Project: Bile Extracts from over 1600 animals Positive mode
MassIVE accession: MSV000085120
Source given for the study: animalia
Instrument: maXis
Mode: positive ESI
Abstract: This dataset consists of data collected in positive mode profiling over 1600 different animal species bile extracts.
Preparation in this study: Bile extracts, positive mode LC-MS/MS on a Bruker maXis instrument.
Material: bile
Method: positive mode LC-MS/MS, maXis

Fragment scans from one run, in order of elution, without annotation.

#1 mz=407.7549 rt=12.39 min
356.198 57
355.191 100
353.169 45
347.194 19
338.187 22
337.184 34
335.167 66
335.126 22
333.153 18
327.154 20
184.077 33
181.026 20
163.020 80
135.004 24

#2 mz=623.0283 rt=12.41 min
623.033 92
558.019 25
541.003 12
540.006 100
477.990 40
475.993 29
457.978 8
455.991 19
415.969 16
413.974 13
393.970 19
351.959 13
331.950 14
329.961 7

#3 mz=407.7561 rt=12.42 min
356.190 39
355.188 100
354.178 21
353.196 37
353.170 29
351.162 19
337.176 32
336.164 24
335.164 86
331.216 21
327.156 19
184.076 79
163.018 41
125.005 22

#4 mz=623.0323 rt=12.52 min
623.032 100
558.018 29
541.006 12
540.006 87
477.988 39
475.993 22
457.980 6
455.986 20
415.975 11
413.973 10
393.973 21
351.958 12
331.953 14
289.942 6

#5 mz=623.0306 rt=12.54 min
623.031 95
558.015 36
541.011 18
540.006 100
477.989 52
475.993 30
457.982 10
455.985 23
415.970 15
413.977 16
393.972 31
351.961 11
331.954 14
289.946 9

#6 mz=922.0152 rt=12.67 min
922.013 57
906.848 3
644.017 5
643.966 3
352.985 3
302.142 14
302.115 7
301.139 100
301.093 11
301.014 4
135.007 5

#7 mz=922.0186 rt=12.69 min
922.021 63
862.587 3
789.949 3
692.025 3
645.014 4
644.021 5
302.147 23
302.113 5
301.142 100
298.116 3
194.948 3
134.998 8

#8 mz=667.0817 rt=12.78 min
664.258 7
623.935 6
623.023 14
622.027 100
621.939 12
621.876 9
577.865 5
540.987 7
540.008 17
527.034 5
394.923 5
359.027 5
327.077 30
135.000 9

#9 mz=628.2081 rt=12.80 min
626.040 8
625.051 6
542.028 6
365.882 5
349.234 9
349.073 13
349.032 16
302.140 23
301.140 100
247.015 5
225.042 10
135.004 6

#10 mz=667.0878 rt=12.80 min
623.031 12
622.028 100
621.894 12
540.007 9
477.990 5
419.944 5
398.931 4
341.216 4
332.946 4
328.084 8
327.078 17
327.048 9
246.983 4
135.007 11

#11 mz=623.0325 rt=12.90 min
623.031 100
558.016 32
541.008 12
540.005 97
477.987 46
475.991 22
457.983 6
455.990 20
415.972 14
413.977 15
393.970 23
351.958 10
331.954 13
289.944 9

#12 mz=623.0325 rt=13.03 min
623.034 82
558.016 31
541.006 10
540.006 100
477.990 38
475.995 24
457.984 7
455.988 20
415.972 13
413.978 12
393.972 19
351.963 8
331.954 13
269.939 6

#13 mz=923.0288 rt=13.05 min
923.037 34
790.016 7
678.961 7
576.865 6
342.143 7
305.128 7
303.142 7
302.135 20
301.140 100
135.001 11

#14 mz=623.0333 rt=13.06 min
623.032 98
558.017 38
541.009 13
540.006 100
477.991 44
475.993 24
457.982 7
455.988 22
415.970 16
413.978 17
393.972 27
351.961 9
331.954 13
327.079 7

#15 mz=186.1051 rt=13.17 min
186.102 100
184.091 19
172.089 14
171.079 56
170.075 24
163.920 9
160.102 6
159.088 6
150.969 6
145.077 9
144.066 15
130.069 13
110.085 6
100.078 6

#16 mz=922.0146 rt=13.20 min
922.012 100
789.621 3
677.968 3
644.029 3
643.995 3
317.848 2
303.146 3
302.135 6
301.142 30
301.078 4
221.078 3
175.034 3

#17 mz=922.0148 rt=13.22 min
922.016 100
826.727 3
789.970 3
677.903 4
565.964 3
544.894 3
459.002 3
302.148 6
301.142 36
301.101 5
205.036 3
140.080 3
135.002 3

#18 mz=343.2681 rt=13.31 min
328.080 16
327.078 100
327.017 9
252.050 4
251.048 26
233.036 40
229.098 9
228.101 5
215.028 4
171.085 3
153.072 20
153.046 3
152.071 7
147.121 4

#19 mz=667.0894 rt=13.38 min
624.024 4
623.028 15
622.024 100
621.919 9
621.849 4
539.997 14
327.081 10

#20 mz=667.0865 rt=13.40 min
624.036 8
623.041 16
622.027 100
621.885 9
621.747 4
540.006 5
539.971 5
478.989 4
477.992 6
455.997 7
373.899 4
327.074 10
287.943 6
171.082 4

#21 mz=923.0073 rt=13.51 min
923.012 53
677.981 12
303.089 6
302.150 15
302.109 7
301.140 100
300.056 9

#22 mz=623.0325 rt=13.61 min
623.032 98
558.015 35
541.010 13
540.006 100
477.988 42
475.993 24
457.983 7
455.987 21
415.970 16
413.976 15
393.969 24
351.958 10
331.955 11
289.940 7

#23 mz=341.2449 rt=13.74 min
328.096 6
327.074 100
251.047 14
233.034 19
229.109 8
228.095 14
221.035 4
215.034 5
175.154 4
153.067 10
152.066 7
105.073 4

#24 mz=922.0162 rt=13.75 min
922.011 100
644.013 4
302.145 8
301.143 39
301.089 4
301.023 3
256.946 3

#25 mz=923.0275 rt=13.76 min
923.017 100
789.969 13
733.091 10
677.957 22
565.974 11
545.934 10
491.945 10
302.139 35
301.134 87

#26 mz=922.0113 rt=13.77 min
922.015 100
302.146 3
301.139 39
301.043 4
173.033 2

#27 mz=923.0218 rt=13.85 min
923.019 74
789.994 22
789.953 11
406.806 8
343.174 9
302.143 11
301.142 100
158.957 8

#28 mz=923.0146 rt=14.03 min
923.012 100
790.997 14
789.988 29
645.014 10
644.013 11
302.137 13
301.134 91
285.003 11
223.058 14
